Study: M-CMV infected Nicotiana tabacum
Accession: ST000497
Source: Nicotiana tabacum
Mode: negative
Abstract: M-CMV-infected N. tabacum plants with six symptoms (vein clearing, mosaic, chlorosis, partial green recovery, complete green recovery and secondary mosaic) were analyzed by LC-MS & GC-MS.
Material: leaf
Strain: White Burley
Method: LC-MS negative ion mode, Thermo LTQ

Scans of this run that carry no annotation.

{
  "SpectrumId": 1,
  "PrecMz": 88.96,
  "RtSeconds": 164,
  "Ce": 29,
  "peak_mz": [74.95, 88.84],
  "ab": [1, 100]
}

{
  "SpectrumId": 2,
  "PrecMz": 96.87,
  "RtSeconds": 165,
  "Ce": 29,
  "peak_mz": [52.71, 96.65],
  "ab": [3, 100]
}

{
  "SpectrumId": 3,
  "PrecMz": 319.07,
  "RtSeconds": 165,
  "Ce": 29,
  "peak_mz": [137.89, 181.85, 182.98, 183.96, 257.16, 275.15, 301.02],
  "ab": [100, 33, 10, 74, 4, 7, 8]
}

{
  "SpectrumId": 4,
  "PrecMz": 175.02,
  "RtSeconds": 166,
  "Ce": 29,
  "peak_mz": [56.74, 72.72, 74.81, 128.90, 130.86, 175.03],
  "ab": [4, 7, 68, 9, 4, 100]
}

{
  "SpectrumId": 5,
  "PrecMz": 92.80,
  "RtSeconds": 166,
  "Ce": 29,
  "peak_mz": [72.89, 92.80],
  "ab": [1, 100]
}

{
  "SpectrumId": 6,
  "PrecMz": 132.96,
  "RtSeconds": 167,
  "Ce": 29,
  "peak_mz": [113.86, 114.86, 132.92],
  "ab": [1, 3, 100]
}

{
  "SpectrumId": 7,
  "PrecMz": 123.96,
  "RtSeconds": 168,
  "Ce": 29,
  "peak_mz": [61.75, 79.04, 79.73, 104.78, 123.85],
  "ab": [100, 23, 51, 9, 33]
}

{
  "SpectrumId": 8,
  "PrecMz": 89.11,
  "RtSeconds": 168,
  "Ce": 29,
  "peak_mz": [87.85, 88.80],
  "ab": [9, 100]
}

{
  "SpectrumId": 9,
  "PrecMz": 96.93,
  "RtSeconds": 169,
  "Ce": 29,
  "peak_mz": [52.70, 96.67],
  "ab": [3, 100]
}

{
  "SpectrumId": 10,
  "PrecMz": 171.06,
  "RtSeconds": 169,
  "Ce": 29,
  "peak_mz": [124.96, 126.02, 126.99, 127.84, 151.82, 152.96, 153.91, 170.95],
  "ab": [5, 2, 9, 1, 3, 19, 17, 100]
}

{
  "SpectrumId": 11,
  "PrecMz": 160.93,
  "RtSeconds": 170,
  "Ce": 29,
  "peak_mz": [72.83, 88.76, 96.84, 100.83, 112.85, 116.83, 130.92, 132.79, 142.94, 160.87],
  "ab": [12, 13, 9, 11, 13, 100, 31, 34, 11, 24]
}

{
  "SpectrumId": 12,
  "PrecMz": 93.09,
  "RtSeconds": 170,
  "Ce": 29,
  "peak_mz": [91.74, 92.77],
  "ab": [6, 100]
}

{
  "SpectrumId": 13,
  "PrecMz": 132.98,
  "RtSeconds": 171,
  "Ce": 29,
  "peak_mz": [88.91, 113.93, 114.80, 132.79],
  "ab": [1, 1, 4, 100]
}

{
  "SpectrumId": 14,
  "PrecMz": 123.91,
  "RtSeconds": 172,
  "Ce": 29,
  "peak_mz": [61.81, 79.61, 91.79, 104.88, 123.92],
  "ab": [100, 100, 5, 11, 36]
}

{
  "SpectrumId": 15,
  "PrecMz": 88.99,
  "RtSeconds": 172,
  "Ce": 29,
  "peak_mz": [87.67, 88.66],
  "ab": [11, 100]
}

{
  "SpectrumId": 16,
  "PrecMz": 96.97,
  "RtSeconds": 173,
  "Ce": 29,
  "peak_mz": [52.70, 96.86],
  "ab": [2, 100]
}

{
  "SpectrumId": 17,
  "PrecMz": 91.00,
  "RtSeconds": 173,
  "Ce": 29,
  "peak_mz": [88.76, 90.90],
  "ab": [1, 100]
}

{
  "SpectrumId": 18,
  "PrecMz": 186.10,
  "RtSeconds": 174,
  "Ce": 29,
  "peak_mz": [91.83, 123.74, 124.96, 140.84, 146.89, 147.89, 148.88, 165.82, 166.89, 167.90],
  "ab": [27, 44, 50, 46, 46, 47, 22, 32, 100, 58]
}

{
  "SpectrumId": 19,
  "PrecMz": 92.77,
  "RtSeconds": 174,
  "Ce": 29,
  "peak_mz": [91.93, 92.93],
  "ab": [17, 100]
}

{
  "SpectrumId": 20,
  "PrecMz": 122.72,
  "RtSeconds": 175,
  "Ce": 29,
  "peak_mz": [58.77, 59.59, 77.72, 78.80, 93.81, 102.04, 103.92, 104.95, 122.86],
  "ab": [5, 6, 10, 4, 3, 1, 4, 2, 100]
}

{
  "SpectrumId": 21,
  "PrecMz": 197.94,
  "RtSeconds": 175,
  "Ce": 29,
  "peak_mz": [180.88],
  "ab": [100]
}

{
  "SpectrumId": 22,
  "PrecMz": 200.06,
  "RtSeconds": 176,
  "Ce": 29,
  "peak_mz": [181.93, 182.93],
  "ab": [25, 100]
}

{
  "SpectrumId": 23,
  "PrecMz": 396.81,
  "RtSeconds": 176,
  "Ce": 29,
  "peak_mz": [197.95],
  "ab": [100]
}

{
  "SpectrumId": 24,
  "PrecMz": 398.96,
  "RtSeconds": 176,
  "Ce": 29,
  "peak_mz": [197.86, 198.92, 200.01],
  "ab": [100, 50, 45]
}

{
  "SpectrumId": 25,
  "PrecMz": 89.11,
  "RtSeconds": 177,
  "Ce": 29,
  "peak_mz": [76.91, 88.75],
  "ab": [1, 100]
}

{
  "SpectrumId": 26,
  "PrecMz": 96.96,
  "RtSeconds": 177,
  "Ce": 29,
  "peak_mz": [52.62, 96.68],
  "ab": [3, 100]
}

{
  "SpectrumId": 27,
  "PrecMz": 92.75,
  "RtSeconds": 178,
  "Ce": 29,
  "peak_mz": [59.93, 60.90, 62.00, 92.77],
  "ab": [1, 1, 1, 100]
}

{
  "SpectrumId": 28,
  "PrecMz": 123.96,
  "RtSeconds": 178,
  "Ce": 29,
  "peak_mz": [61.69, 79.59, 104.02, 104.81, 123.93],
  "ab": [100, 85, 7, 9, 42]
}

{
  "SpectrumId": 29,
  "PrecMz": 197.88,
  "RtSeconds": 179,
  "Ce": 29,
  "peak_mz": [180.94, 181.99],
  "ab": [100, 7]
}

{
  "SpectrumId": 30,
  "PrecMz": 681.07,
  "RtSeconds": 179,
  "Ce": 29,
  "peak_mz": [357.12, 519.04],
  "ab": [10, 100]
}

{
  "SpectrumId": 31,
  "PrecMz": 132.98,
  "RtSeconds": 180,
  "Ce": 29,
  "peak_mz": [100.89, 114.94, 132.94],
  "ab": [1, 4, 100]
}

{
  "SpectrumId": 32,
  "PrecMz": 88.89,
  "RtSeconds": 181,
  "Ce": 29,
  "peak_mz": [88.67],
  "ab": [100]
}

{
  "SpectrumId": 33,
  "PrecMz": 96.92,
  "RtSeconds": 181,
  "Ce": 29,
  "peak_mz": [52.54, 96.73],
  "ab": [4, 100]
}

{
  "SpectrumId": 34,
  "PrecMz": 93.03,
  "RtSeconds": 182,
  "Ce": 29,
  "peak_mz": [61.90, 72.88, 90.05, 92.83],
  "ab": [1, 1, 1, 100]
}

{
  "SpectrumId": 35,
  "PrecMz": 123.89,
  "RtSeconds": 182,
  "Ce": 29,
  "peak_mz": [59.87, 61.65, 79.63, 104.82, 123.84],
  "ab": [7, 100, 97, 15, 54]
}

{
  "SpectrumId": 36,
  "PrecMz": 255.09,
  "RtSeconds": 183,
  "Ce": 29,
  "peak_mz": [167.87, 210.97, 212.02, 237.23, 240.00, 240.94, 255.04],
  "ab": [6, 5, 35, 6, 100, 18, 65]
}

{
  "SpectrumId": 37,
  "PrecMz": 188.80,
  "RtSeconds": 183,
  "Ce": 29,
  "peak_mz": [144.76],
  "ab": [100]
}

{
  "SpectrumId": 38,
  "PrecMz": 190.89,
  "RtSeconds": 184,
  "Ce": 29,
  "peak_mz": [145.70, 146.68],
  "ab": [11, 100]
}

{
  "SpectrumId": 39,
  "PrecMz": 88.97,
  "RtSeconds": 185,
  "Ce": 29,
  "peak_mz": [87.91, 88.77],
  "ab": [15, 100]
}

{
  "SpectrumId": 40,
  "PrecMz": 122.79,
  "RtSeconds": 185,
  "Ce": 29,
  "peak_mz": [58.80, 59.77, 77.80, 90.63, 93.99, 103.89, 104.91, 122.99],
  "ab": [4, 3, 7, 5, 3, 6, 2, 100]
}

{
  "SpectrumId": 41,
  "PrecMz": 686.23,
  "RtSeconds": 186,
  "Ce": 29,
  "peak_mz": [654.27, 655.37],
  "ab": [100, 21]
}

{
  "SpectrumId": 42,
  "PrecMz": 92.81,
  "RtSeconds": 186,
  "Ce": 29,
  "peak_mz": [60.92, 71.94, 73.97, 92.73],
  "ab": [1, 1, 1, 100]
}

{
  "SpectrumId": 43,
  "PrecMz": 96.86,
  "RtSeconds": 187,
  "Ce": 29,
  "peak_mz": [52.75, 96.78],
  "ab": [4, 100]
}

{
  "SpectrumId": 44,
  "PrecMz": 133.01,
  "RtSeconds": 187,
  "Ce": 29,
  "peak_mz": [87.96, 88.92, 114.84, 133.00],
  "ab": [1, 1, 5, 100]
}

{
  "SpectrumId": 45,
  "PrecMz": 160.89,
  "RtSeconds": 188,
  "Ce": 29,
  "peak_mz": [72.78, 88.73, 100.85, 112.84, 114.88, 116.77, 130.91, 132.81, 142.90, 160.83],
  "ab": [14, 14, 19, 13, 8, 100, 41, 38, 14, 25]
}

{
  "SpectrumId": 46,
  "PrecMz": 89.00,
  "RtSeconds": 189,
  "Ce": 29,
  "peak_mz": [70.91, 75.93, 88.74],
  "ab": [1, 1, 100]
}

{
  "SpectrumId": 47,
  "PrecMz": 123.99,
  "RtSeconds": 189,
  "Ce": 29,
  "peak_mz": [59.85, 61.70, 79.06, 79.74, 104.01, 105.02, 123.94],
  "ab": [6, 100, 10, 63, 5, 8, 47]
}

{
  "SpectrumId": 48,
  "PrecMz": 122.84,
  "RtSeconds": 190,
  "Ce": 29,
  "peak_mz": [59.87, 77.84, 90.85, 92.96, 93.91, 104.57, 109.94, 122.88],
  "ab": [3, 8, 4, 1, 3, 6, 1, 100]
}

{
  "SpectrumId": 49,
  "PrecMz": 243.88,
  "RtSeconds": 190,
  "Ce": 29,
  "peak_mz": [225.91, 226.88],
  "ab": [9, 100]
}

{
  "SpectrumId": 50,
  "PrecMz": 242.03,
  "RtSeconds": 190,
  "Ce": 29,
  "peak_mz": [224.87, 225.97],
  "ab": [100, 7]
}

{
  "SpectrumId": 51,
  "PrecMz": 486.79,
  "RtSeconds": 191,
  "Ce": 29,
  "peak_mz": [224.85, 226.98, 241.87, 242.86, 243.88],
  "ab": [5, 4, 100, 13, 87]
}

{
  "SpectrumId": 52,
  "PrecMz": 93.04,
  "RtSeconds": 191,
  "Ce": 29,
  "peak_mz": [72.97, 92.79],
  "ab": [1, 100]
}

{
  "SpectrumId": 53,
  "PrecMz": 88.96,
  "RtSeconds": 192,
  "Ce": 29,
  "peak_mz": [70.95, 88.80],
  "ab": [1, 100]
}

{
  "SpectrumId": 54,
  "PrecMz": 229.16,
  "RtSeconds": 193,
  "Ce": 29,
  "peak_mz": [129.92, 130.95, 182.96, 185.04, 186.13],
  "ab": [61, 4, 9, 100, 12]
}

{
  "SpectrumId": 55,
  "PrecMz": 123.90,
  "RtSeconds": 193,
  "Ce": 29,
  "peak_mz": [59.63, 61.72, 79.52, 104.69, 123.84],
  "ab": [4, 100, 69, 12, 51]
}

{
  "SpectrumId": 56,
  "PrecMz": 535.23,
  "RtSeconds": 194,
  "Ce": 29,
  "peak_mz": [503.29, 504.25, 517.23],
  "ab": [100, 16, 11]
}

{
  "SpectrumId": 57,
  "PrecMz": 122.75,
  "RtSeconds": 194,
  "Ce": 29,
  "peak_mz": [59.15, 59.76, 77.88, 93.91, 101.04, 103.89, 104.97, 122.90],
  "ab": [2, 3, 3, 2, 1, 6, 2, 100]
}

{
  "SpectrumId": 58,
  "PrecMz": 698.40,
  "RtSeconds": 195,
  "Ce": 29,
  "peak_mz": [666.28, 667.32],
  "ab": [100, 30]
}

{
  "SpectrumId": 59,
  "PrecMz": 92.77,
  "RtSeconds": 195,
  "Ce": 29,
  "peak_mz": [91.92, 92.73],
  "ab": [15, 100]
}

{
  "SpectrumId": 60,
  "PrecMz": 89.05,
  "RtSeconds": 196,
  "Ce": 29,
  "peak_mz": [87.86, 88.73],
  "ab": [12, 100]
}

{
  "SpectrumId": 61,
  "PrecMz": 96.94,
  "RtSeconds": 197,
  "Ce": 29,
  "peak_mz": [52.71, 96.74],
  "ab": [2, 100]
}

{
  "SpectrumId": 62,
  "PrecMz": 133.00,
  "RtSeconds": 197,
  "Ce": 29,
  "peak_mz": [88.02, 88.91, 100.86, 113.99, 114.77, 132.88],
  "ab": [1, 1, 1, 1, 5, 100]
}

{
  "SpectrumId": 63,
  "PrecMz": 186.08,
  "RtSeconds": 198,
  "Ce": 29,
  "peak_mz": [91.82, 92.84, 123.93, 124.89, 140.93, 146.73, 147.93, 165.64, 166.90, 167.95],
  "ab": [19, 26, 41, 50, 31, 39, 48, 31, 100, 51]
}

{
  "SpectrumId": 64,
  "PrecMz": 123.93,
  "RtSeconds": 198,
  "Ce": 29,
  "peak_mz": [61.70, 78.87, 79.70, 104.19, 104.80, 123.90],
  "ab": [100, 12, 87, 10, 15, 73]
}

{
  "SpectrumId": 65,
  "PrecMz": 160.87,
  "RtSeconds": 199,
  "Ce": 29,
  "peak_mz": [72.83, 88.75, 100.89, 112.88, 114.82, 116.75, 130.91, 132.70, 142.95, 160.97],
  "ab": [10, 15, 17, 18, 14, 100, 37, 49, 11, 25]
}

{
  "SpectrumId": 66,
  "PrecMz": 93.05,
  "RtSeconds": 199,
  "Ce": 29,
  "peak_mz": [72.88, 92.74],
  "ab": [1, 100]
}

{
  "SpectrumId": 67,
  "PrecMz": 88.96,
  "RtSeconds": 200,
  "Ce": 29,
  "peak_mz": [87.86, 88.75],
  "ab": [14, 100]
}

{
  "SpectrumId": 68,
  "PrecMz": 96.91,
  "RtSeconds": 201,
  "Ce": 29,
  "peak_mz": [52.73, 96.69],
  "ab": [3, 100]
}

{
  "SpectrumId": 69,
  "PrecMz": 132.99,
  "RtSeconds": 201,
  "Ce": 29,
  "peak_mz": [86.97, 88.85, 100.89, 114.84, 132.84],
  "ab": [1, 1, 1, 5, 100]
}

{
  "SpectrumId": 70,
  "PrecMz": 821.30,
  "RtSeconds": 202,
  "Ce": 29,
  "peak_mz": [698.28],
  "ab": [100]
}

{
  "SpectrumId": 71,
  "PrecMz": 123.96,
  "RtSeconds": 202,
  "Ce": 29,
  "peak_mz": [59.71, 61.73, 79.54, 104.84, 123.90],
  "ab": [4, 100, 77, 15, 52]
}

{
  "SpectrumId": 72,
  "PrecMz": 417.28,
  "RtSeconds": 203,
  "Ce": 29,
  "peak_mz": [125.03, 172.95, 173.92, 187.00, 187.95, 247.01, 248.12, 261.07, 262.21],
  "ab": [14, 84, 7, 91, 8, 97, 8, 100, 11]
}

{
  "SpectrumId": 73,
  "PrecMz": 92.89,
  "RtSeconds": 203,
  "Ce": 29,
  "peak_mz": [73.90, 92.75],
  "ab": [1, 100]
}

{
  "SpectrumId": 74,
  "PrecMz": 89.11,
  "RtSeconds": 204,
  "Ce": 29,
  "peak_mz": [87.80, 88.76],
  "ab": [12, 100]
}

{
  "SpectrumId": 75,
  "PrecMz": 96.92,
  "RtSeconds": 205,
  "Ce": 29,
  "peak_mz": [52.70, 96.79],
  "ab": [3, 100]
}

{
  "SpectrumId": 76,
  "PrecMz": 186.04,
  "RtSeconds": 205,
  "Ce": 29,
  "peak_mz": [91.79, 92.84, 123.92, 124.91, 140.96, 146.93, 147.98, 165.98, 166.95, 168.07],
  "ab": [35, 24, 45, 49, 37, 44, 32, 34, 100, 55]
}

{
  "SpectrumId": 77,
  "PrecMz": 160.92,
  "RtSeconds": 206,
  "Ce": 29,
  "peak_mz": [72.86, 88.76, 96.86, 100.88, 112.85, 116.70, 129.82, 130.94, 132.83, 160.87],
  "ab": [9, 11, 10, 13, 14, 100, 9, 25, 21, 17]
}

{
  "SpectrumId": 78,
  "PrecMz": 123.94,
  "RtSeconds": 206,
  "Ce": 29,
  "peak_mz": [59.72, 61.72, 79.47, 103.80, 104.71, 123.74],
  "ab": [5, 100, 79, 7, 22, 65]
}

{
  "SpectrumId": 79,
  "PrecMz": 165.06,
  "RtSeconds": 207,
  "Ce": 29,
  "peak_mz": [73.82, 92.84, 100.93, 120.93, 132.85, 135.89, 136.98, 146.85, 148.84, 165.02],
  "ab": [25, 28, 27, 60, 48, 31, 83, 87, 86, 100]
}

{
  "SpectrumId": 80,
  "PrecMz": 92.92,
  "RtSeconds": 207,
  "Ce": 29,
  "peak_mz": [60.93, 72.89, 92.72],
  "ab": [1, 1, 100]
}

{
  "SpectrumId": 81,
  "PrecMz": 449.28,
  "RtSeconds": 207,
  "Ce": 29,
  "peak_mz": [238.98, 241.01, 241.99, 256.87, 258.88],
  "ab": [19, 100, 8, 61, 5]
}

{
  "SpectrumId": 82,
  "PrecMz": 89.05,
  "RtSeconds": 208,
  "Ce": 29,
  "peak_mz": [74.88, 88.73],
  "ab": [1, 100]
}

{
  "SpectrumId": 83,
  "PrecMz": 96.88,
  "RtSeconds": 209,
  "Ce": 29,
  "peak_mz": [52.67, 96.68],
  "ab": [3, 100]
}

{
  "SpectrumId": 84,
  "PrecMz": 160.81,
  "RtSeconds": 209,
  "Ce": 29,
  "peak_mz": [72.73, 88.72, 96.89, 100.83, 112.97, 114.79, 116.76, 130.78, 132.92, 160.94],
  "ab": [16, 20, 19, 21, 12, 11, 100, 45, 44, 26]
}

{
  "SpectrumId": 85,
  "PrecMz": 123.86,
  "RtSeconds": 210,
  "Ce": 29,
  "peak_mz": [60.01, 61.74, 79.15, 79.75, 90.73, 103.69, 104.81, 123.80],
  "ab": [5, 100, 20, 75, 6, 6, 10, 67]
}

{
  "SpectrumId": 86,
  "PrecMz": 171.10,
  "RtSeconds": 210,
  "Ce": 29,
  "peak_mz": [126.95, 128.03, 152.24, 152.95, 153.88, 170.86],
  "ab": [67, 5, 5, 100, 22, 77]
}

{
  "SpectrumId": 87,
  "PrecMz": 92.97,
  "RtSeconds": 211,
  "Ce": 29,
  "peak_mz": [92.04, 92.77],
  "ab": [22, 100]
}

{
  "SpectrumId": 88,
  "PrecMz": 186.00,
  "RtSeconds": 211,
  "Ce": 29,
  "peak_mz": [91.81, 123.92, 124.85, 140.99, 146.04, 146.93, 147.89, 165.87, 166.83, 167.99],
  "ab": [22, 45, 47, 31, 22, 48, 40, 41, 100, 65]
}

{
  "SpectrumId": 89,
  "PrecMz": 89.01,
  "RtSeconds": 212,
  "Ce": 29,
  "peak_mz": [87.92, 88.69],
  "ab": [16, 100]
}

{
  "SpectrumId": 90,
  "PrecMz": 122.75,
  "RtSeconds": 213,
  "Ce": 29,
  "peak_mz": [59.68, 77.81, 81.88, 90.84, 93.90, 103.85, 104.82, 107.87, 108.85, 122.81],
  "ab": [2, 4, 1, 4, 3, 3, 3, 1, 1, 100]
}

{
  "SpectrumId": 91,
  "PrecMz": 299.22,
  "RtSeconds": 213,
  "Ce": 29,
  "peak_mz": [143.03, 148.92, 164.96, 181.07, 183.15, 200.95, 211.08, 219.17, 263.23, 281.08],
  "ab": [29, 20, 16, 28, 75, 100, 16, 32, 52, 43]
}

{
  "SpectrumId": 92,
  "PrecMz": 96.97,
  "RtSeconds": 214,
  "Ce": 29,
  "peak_mz": [52.74, 96.72],
  "ab": [3, 100]
}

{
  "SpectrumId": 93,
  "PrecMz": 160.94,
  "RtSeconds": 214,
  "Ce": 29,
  "peak_mz": [72.80, 88.84, 96.92, 100.91, 112.77, 116.87, 130.92, 132.84, 143.01, 160.96],
  "ab": [12, 13, 11, 19, 19, 100, 34, 31, 16, 25]
}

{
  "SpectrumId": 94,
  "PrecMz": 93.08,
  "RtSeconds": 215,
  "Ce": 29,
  "peak_mz": [91.85, 92.68],
  "ab": [9, 100]
}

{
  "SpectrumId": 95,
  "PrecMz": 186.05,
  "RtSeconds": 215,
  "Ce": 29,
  "peak_mz": [90.84, 115.86, 123.87, 124.93, 140.88, 146.96, 147.85, 166.12, 166.84, 168.03],
  "ab": [24, 22, 38, 50, 34, 43, 31, 23, 100, 54]
}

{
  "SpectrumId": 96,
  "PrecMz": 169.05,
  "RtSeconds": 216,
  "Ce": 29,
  "peak_mz": [124.86, 168.89],
  "ab": [100, 23]
}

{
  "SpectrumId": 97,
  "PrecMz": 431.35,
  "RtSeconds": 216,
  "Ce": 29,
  "peak_mz": [124.98, 187.04, 188.10, 261.02, 262.15],
  "ab": [5, 88, 7, 100, 12]
}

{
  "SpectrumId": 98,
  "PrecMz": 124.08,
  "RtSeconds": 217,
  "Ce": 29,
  "peak_mz": [61.65, 79.53, 90.80, 96.96, 105.03, 123.83],
  "ab": [100, 82, 4, 6, 9, 68]
}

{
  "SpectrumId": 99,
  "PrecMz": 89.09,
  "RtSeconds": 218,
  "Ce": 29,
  "peak_mz": [87.93, 88.78],
  "ab": [13, 100]
}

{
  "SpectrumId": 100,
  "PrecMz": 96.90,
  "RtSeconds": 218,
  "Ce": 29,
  "peak_mz": [52.63, 96.68],
  "ab": [2, 100]
}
